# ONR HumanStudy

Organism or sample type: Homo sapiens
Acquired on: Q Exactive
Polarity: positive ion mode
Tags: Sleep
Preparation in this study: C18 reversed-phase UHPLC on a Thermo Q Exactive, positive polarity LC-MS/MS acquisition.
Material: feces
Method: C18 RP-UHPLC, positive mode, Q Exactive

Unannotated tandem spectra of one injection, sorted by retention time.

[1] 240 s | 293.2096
mz_array: [81.070, 93.070, 95.049, 95.085, 99.080, 107.086, 119.086, 121.101, 149.096, 151.112, 163.111, 209.117, 275.204, 277.220]
intensity_array: [548, 544, 873, 611, 481, 476, 421, 506, 415, 999, 498, 941, 427, 420]

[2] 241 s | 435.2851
mz_array: [59.049, 81.070, 83.049, 95.085, 99.044, 107.085, 109.065, 109.101, 123.080, 125.096, 153.091, 183.102, 401.255, 435.280]
intensity_array: [189, 204, 195, 214, 314, 229, 199, 209, 189, 338, 199, 213, 220, 999]

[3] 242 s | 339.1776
mz_array: [81.070, 93.070, 95.049, 95.085, 99.044, 99.080, 107.085, 109.065, 109.101, 123.080, 125.098, 151.075, 153.091, 339.177]
intensity_array: [334, 333, 294, 419, 297, 277, 419, 385, 287, 475, 390, 404, 367, 999]

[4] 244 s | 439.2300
mz_array: [81.070, 93.070, 95.050, 95.085, 99.044, 107.086, 109.065, 109.101, 121.101, 123.081, 125.096, 149.096, 153.091, 165.093]
intensity_array: [513, 613, 523, 999, 763, 709, 724, 486, 467, 465, 867, 573, 477, 444]

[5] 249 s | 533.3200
mz_array: [59.050, 81.070, 83.049, 83.086, 93.070, 95.086, 99.044, 107.085, 109.065, 111.082, 123.081, 125.096, 189.112, 533.316]
intensity_array: [394, 345, 334, 538, 339, 412, 602, 406, 367, 411, 339, 706, 412, 999]

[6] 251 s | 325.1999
mz_array: [71.086, 81.070, 93.070, 95.086, 99.044, 99.080, 107.085, 109.065, 109.101, 123.080, 125.096, 289.184, 291.199, 325.198]
intensity_array: [693, 813, 732, 787, 896, 776, 999, 702, 717, 827, 834, 771, 639, 684]

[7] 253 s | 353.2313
mz_array: [81.071, 93.070, 95.085, 99.045, 99.080, 107.085, 109.101, 119.086, 121.103, 123.081, 125.096, 149.096, 167.106, 353.236]
intensity_array: [238, 338, 346, 275, 202, 599, 231, 245, 275, 190, 278, 215, 621, 999]

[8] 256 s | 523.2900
mz_array: [93.070, 95.085, 99.044, 104.108, 107.085, 109.065, 109.101, 119.086, 123.042, 123.080, 125.098, 127.113, 143.107, 184.073]
intensity_array: [621, 496, 668, 689, 820, 556, 491, 579, 901, 605, 861, 508, 487, 999]

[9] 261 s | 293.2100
mz_array: [71.086, 81.070, 93.070, 95.049, 95.085, 99.080, 107.085, 109.101, 123.043, 123.080, 125.096, 149.096, 151.112, 275.204]
intensity_array: [540, 685, 999, 573, 668, 552, 786, 507, 746, 836, 720, 605, 904, 917]

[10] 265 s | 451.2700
mz_array: [81.070, 93.070, 95.049, 95.086, 99.044, 107.086, 109.065, 109.101, 121.101, 123.080, 125.096, 149.096, 249.145, 451.270]
intensity_array: [173, 142, 134, 189, 259, 258, 166, 180, 140, 160, 285, 145, 130, 999]

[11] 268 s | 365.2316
mz_array: [81.070, 85.065, 93.070, 95.049, 95.085, 99.044, 107.086, 109.065, 123.080, 125.096, 133.101, 135.080, 163.111, 365.236]
intensity_array: [491, 468, 449, 358, 452, 513, 528, 352, 489, 434, 388, 356, 349, 999]

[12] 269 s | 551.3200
mz_array: [59.049, 81.070, 93.070, 95.085, 97.101, 99.044, 107.086, 109.065, 109.101, 123.042, 123.082, 125.096, 153.093, 551.321]
intensity_array: [378, 374, 446, 529, 423, 688, 505, 472, 391, 395, 393, 777, 425, 999]

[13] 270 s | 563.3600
mz_array: [55.055, 59.049, 81.070, 83.049, 95.085, 99.044, 107.085, 109.065, 123.042, 123.081, 125.096, 249.109, 383.294, 563.360]
intensity_array: [143, 219, 178, 169, 167, 184, 220, 175, 141, 181, 282, 181, 197, 999]

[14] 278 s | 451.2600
mz_array: [67.054, 81.070, 83.049, 93.070, 95.085, 97.101, 99.044, 107.085, 109.065, 109.101, 121.101, 123.080, 125.096, 169.026]
intensity_array: [515, 671, 534, 551, 905, 585, 840, 862, 562, 645, 532, 920, 999, 742]

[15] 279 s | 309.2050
mz_array: [81.070, 93.070, 95.085, 99.044, 99.081, 107.085, 109.101, 123.080, 125.096, 127.112, 151.112, 193.122, 291.194, 309.209]
intensity_array: [622, 430, 622, 906, 411, 436, 415, 432, 418, 486, 440, 436, 999, 534]

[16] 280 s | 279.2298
mz_array: [67.054, 71.086, 81.070, 93.070, 95.085, 99.045, 99.080, 107.085, 109.101, 121.103, 123.117, 147.117, 149.025, 204.044]
intensity_array: [584, 395, 999, 267, 902, 381, 320, 310, 384, 252, 237, 292, 273, 276]

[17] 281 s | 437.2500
mz_array: [81.070, 93.070, 95.086, 99.044, 107.085, 109.101, 111.082, 123.082, 125.096, 163.111, 183.044, 263.161, 266.288, 437.252]
intensity_array: [380, 365, 368, 315, 330, 325, 260, 300, 340, 289, 285, 482, 434, 999]

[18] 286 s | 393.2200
mz_array: [71.086, 81.070, 93.070, 95.085, 99.044, 107.085, 109.101, 123.080, 125.096, 149.023, 150.029, 155.010, 163.073, 393.223]
intensity_array: [542, 488, 488, 570, 560, 631, 499, 530, 774, 638, 441, 460, 817, 999]

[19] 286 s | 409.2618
mz_array: [81.070, 93.070, 95.085, 99.044, 107.085, 109.065, 109.101, 119.086, 121.101, 123.080, 125.096, 165.091, 183.102, 409.260]
intensity_array: [633, 524, 830, 678, 706, 532, 458, 476, 478, 601, 688, 497, 439, 999]

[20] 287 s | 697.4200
mz_array: [81.070, 93.070, 97.066, 97.101, 99.044, 107.085, 109.065, 123.080, 125.096, 137.060, 151.039, 163.111, 227.131, 353.103]
intensity_array: [575, 631, 514, 509, 756, 799, 769, 707, 999, 819, 690, 520, 706, 914]

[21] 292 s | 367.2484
mz_array: [71.086, 81.070, 93.070, 95.085, 99.044, 99.080, 107.087, 109.101, 123.080, 125.096, 151.114, 275.199, 293.210, 367.253]
intensity_array: [599, 563, 501, 796, 511, 556, 589, 496, 416, 707, 466, 616, 999, 554]

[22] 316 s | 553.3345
mz_array: [57.070, 67.054, 81.070, 93.070, 95.085, 97.101, 104.107, 107.086, 109.101, 125.096, 133.101, 184.073, 227.128, 553.333]
intensity_array: [333, 300, 503, 370, 502, 402, 342, 426, 434, 616, 282, 311, 295, 999]

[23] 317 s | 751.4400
mz_array: [71.086, 81.070, 89.060, 93.070, 95.085, 97.101, 107.086, 109.065, 109.101, 125.096, 133.086, 163.114, 189.114, 227.127]
intensity_array: [455, 663, 984, 595, 627, 525, 749, 578, 554, 999, 659, 462, 416, 705]

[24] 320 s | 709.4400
mz_array: [81.070, 93.070, 95.085, 97.101, 99.044, 107.086, 109.065, 109.101, 125.096, 151.112, 184.073, 189.114, 193.122, 227.127]
intensity_array: [590, 589, 795, 495, 492, 736, 444, 621, 999, 511, 585, 445, 522, 791]

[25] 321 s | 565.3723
mz_array: [67.054, 81.070, 93.070, 95.049, 95.085, 104.107, 107.085, 109.101, 119.086, 121.101, 125.096, 151.112, 184.073, 565.373]
intensity_array: [166, 288, 187, 158, 281, 285, 226, 223, 144, 166, 274, 158, 212, 999]

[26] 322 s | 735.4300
mz_array: [81.070, 89.060, 93.070, 95.049, 95.085, 97.065, 97.101, 107.085, 109.101, 121.101, 123.080, 125.096, 184.073, 227.127]
intensity_array: [800, 499, 641, 486, 773, 494, 621, 632, 590, 479, 490, 999, 555, 733]

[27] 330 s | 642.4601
mz_array: [81.070, 93.070, 95.049, 95.085, 99.044, 107.085, 109.101, 121.101, 123.081, 125.096, 149.096, 165.091, 167.106, 183.102]
intensity_array: [982, 848, 753, 999, 805, 711, 787, 656, 542, 793, 535, 618, 568, 839]

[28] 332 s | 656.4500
mz_array: [81.070, 83.086, 93.070, 95.050, 95.085, 99.044, 107.087, 109.065, 109.101, 111.080, 121.101, 125.096, 149.096, 183.102]
intensity_array: [921, 538, 999, 530, 957, 827, 657, 538, 739, 499, 600, 925, 627, 628]

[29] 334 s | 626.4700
mz_array: [81.070, 89.060, 93.070, 95.085, 99.044, 107.086, 109.065, 109.101, 125.096, 149.096, 153.091, 167.106, 183.102, 293.174]
intensity_array: [826, 590, 773, 731, 903, 557, 665, 583, 602, 693, 572, 685, 999, 954]

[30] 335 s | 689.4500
mz_array: [81.070, 83.086, 95.049, 95.085, 97.065, 107.085, 109.065, 109.101, 111.081, 121.101, 125.096, 184.073, 280.190, 689.450]
intensity_array: [841, 518, 518, 832, 505, 683, 491, 749, 491, 490, 786, 999, 893, 724]

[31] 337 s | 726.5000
mz_array: [81.070, 93.070, 95.050, 95.085, 99.044, 107.085, 109.065, 109.101, 125.096, 149.096, 151.111, 167.106, 183.102, 227.128]
intensity_array: [767, 697, 626, 999, 896, 779, 596, 741, 750, 639, 633, 634, 579, 666]

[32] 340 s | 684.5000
mz_array: [81.070, 93.070, 95.049, 95.085, 97.101, 107.086, 109.065, 109.101, 111.081, 121.101, 125.096, 149.096, 183.102, 227.131]
intensity_array: [999, 701, 654, 894, 694, 732, 621, 608, 627, 603, 936, 580, 803, 747]

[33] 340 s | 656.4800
mz_array: [73.029, 81.070, 89.060, 93.070, 95.049, 95.085, 99.044, 107.085, 109.065, 109.101, 111.080, 125.096, 149.096, 183.102]
intensity_array: [613, 999, 726, 790, 773, 841, 700, 710, 592, 718, 603, 640, 629, 885]

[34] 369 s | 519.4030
mz_array: [80.949, 235.109, 235.130, 236.137, 519.404]
intensity_array: [116, 49, 999, 104, 421]

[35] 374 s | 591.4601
mz_array: [81.071, 125.061, 307.187, 308.192, 310.315, 412.764, 433.252, 487.360, 591.460]
intensity_array: [42, 45, 999, 117, 72, 54, 43, 51, 368]

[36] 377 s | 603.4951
mz_array: [263.161, 264.165, 269.247, 603.498]
intensity_array: [999, 153, 69, 152]

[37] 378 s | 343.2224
mz_array: [51.935, 89.060, 90.977, 105.034, 107.961, 107.968, 133.087, 163.076, 299.197, 327.205, 343.222]
intensity_array: [39, 245, 196, 50, 49, 277, 104, 92, 92, 59, 999]

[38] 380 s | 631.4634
mz_array: [233.055, 233.076, 234.083, 291.197, 308.297, 631.465]
intensity_array: [59, 999, 119, 107, 40, 605]

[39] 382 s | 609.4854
mz_array: [211.098, 239.097, 309.004, 355.075, 370.744, 559.431, 609.487]
intensity_array: [303, 96, 68, 96, 68, 67, 999]

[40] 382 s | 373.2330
mz_array: [62.983, 90.977, 327.226, 328.236, 373.236]
intensity_array: [44, 976, 999, 203, 260]

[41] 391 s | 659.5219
mz_array: [308.300, 336.326, 347.219, 348.224, 659.531]
intensity_array: [169, 294, 999, 227, 130]

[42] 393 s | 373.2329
mz_array: [90.977, 327.226, 328.230, 373.236]
intensity_array: [969, 999, 282, 188]

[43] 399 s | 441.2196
mz_array: [59.061, 90.977, 134.090, 136.100, 179.128, 327.226, 328.236, 373.232, 374.243, 431.866]
intensity_array: [120, 999, 49, 65, 55, 996, 237, 866, 216, 57]

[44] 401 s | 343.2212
mz_array: [50.932, 51.069, 85.976, 89.061, 90.978, 107.968, 133.087, 177.168, 188.853, 220.079, 299.199, 343.222]
intensity_array: [27, 28, 34, 179, 219, 195, 83, 36, 35, 38, 84, 999]

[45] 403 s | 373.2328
mz_array: [90.977, 327.226, 328.229, 373.237]
intensity_array: [998, 999, 246, 228]

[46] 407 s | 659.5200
mz_array: [308.299, 336.330, 347.219, 348.221]
intensity_array: [88, 118, 999, 265]

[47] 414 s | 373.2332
mz_array: [90.977, 327.226, 328.230, 373.239]
intensity_array: [918, 999, 257, 204]

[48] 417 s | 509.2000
mz_array: [62.982, 85.034, 89.060, 90.976, 158.965, 170.967, 170.982, 271.277, 282.283, 327.226, 328.235, 373.232, 374.241, 450.187]
intensity_array: [67, 55, 98, 691, 59, 96, 249, 62, 105, 945, 239, 999, 233, 60]

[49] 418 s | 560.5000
mz_array: [62.982, 90.977, 158.965, 493.271, 494.457, 560.507]
intensity_array: [50, 196, 54, 85, 66, 999]

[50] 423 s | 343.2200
mz_array: [85.122, 89.060, 90.977, 107.968, 107.981, 209.783, 266.320, 299.199, 311.050, 327.207, 343.222]
intensity_array: [32, 152, 207, 191, 44, 37, 39, 159, 38, 38, 999]

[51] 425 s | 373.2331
mz_array: [90.977, 327.226, 328.230, 373.235]
intensity_array: [985, 999, 254, 308]

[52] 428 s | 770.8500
mz_array: [89.962, 90.977, 158.966, 226.951, 227.959, 294.940, 321.818, 362.929, 430.918, 728.934]
intensity_array: [44, 882, 867, 999, 48, 68, 47, 112, 56, 55]

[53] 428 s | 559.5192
mz_array: [61.952, 69.071, 90.977, 119.089, 122.896, 151.019, 324.213, 372.764, 493.272, 559.517]
intensity_array: [42, 41, 76, 40, 42, 40, 47, 46, 170, 999]

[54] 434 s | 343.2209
mz_array: [88.916, 89.060, 90.977, 107.968, 125.908, 129.133, 131.087, 133.087, 155.053, 163.077, 299.201, 327.210, 343.221]
intensity_array: [28, 136, 188, 169, 27, 33, 32, 33, 30, 54, 166, 33, 999]

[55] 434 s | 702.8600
mz_array: [90.977, 158.964, 226.931, 226.951, 294.938]
intensity_array: [904, 868, 48, 999, 135]

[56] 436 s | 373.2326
mz_array: [90.977, 327.226, 328.230, 373.238]
intensity_array: [999, 943, 230, 253]

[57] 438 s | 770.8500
mz_array: [90.976, 158.964, 226.951, 294.943]
intensity_array: [758, 797, 999, 164]

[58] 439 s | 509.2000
mz_array: [62.982, 85.102, 89.060, 90.977, 124.939, 167.055, 170.980, 245.046, 253.095, 327.226, 328.234, 341.113, 373.233, 374.243]
intensity_array: [68, 50, 81, 955, 63, 48, 97, 45, 44, 999, 174, 44, 702, 230]

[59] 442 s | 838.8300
mz_array: [59.061, 73.029, 86.083, 90.976, 158.964, 226.951, 229.835, 290.007, 294.941, 325.702, 362.930, 430.920]
intensity_array: [47, 90, 44, 737, 802, 999, 48, 49, 101, 50, 63, 56]

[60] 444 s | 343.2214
mz_array: [59.041, 89.060, 90.977, 107.968, 133.087, 153.131, 262.730, 299.199, 302.861, 343.222]
intensity_array: [27, 67, 174, 198, 77, 40, 34, 208, 41, 999]

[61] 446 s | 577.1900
mz_array: [62.982, 90.976, 119.060, 158.966, 170.981, 236.217, 327.226, 328.234, 343.227, 352.260, 373.232, 374.239, 503.768, 511.284]
intensity_array: [50, 731, 50, 74, 63, 53, 896, 105, 69, 62, 999, 126, 55, 87]

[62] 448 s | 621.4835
mz_array: [190.000, 225.109, 226.115, 232.798, 284.298, 314.157, 342.107, 604.612, 621.485]
intensity_array: [53, 999, 98, 52, 68, 54, 58, 188, 552]

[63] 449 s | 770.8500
mz_array: [59.061, 90.976, 158.964, 226.951, 294.942, 362.929]
intensity_array: [41, 899, 730, 999, 151, 44]

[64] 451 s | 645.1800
mz_array: [62.917, 90.977, 107.141, 127.863, 132.904, 226.955, 327.227, 328.234, 373.232, 374.239, 462.438, 541.497, 553.292, 629.320]
intensity_array: [52, 576, 56, 68, 65, 65, 689, 82, 999, 161, 69, 71, 74, 80]

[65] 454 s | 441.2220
mz_array: [59.061, 90.977, 158.966, 271.157, 313.316, 327.226, 328.235, 373.232, 374.240]
intensity_array: [131, 999, 128, 60, 41, 790, 180, 618, 140]

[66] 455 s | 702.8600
mz_array: [90.977, 158.964, 226.931, 226.951, 294.943]
intensity_array: [831, 785, 57, 999, 171]

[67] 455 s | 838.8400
mz_array: [73.029, 90.977, 158.964, 226.951, 291.944, 294.943, 362.934, 613.526, 635.679, 693.143]
intensity_array: [80, 718, 755, 999, 44, 198, 65, 49, 57, 57]

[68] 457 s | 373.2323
mz_array: [90.977, 327.226, 328.230, 373.236]
intensity_array: [999, 719, 245, 141]

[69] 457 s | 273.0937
mz_array: [62.982, 86.060, 90.977, 97.065, 118.972, 146.998, 150.103, 154.907, 174.011, 176.010, 183.048, 203.146, 233.079, 273.094]
intensity_array: [10, 11, 9, 14, 10, 11, 79, 9, 8, 10, 8, 8, 32, 999]

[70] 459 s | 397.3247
mz_array: [59.061, 90.977, 107.968, 158.966, 184.075, 199.820, 379.313, 380.317, 381.323, 397.328]
intensity_array: [47, 88, 200, 63, 54, 41, 999, 493, 65, 597]

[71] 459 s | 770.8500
mz_array: [90.977, 158.964, 226.931, 226.951, 227.958, 294.938, 362.925]
intensity_array: [843, 809, 50, 999, 46, 203, 134]

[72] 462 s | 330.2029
mz_array: [57.935, 124.087, 165.113, 182.889, 199.891, 207.124, 217.902, 226.877, 244.888, 265.874, 266.873, 267.873, 284.883, 285.883]
intensity_array: [141, 204, 140, 134, 97, 229, 81, 469, 596, 135, 999, 104, 754, 87]

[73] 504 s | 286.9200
mz_array: [113.965, 181.992, 208.884, 226.893, 226.956, 236.880, 237.912, 254.891, 263.905, 264.876, 264.904, 265.902, 282.887, 286.920]
intensity_array: [125, 90, 534, 957, 91, 251, 413, 275, 999, 678, 125, 117, 355, 581]
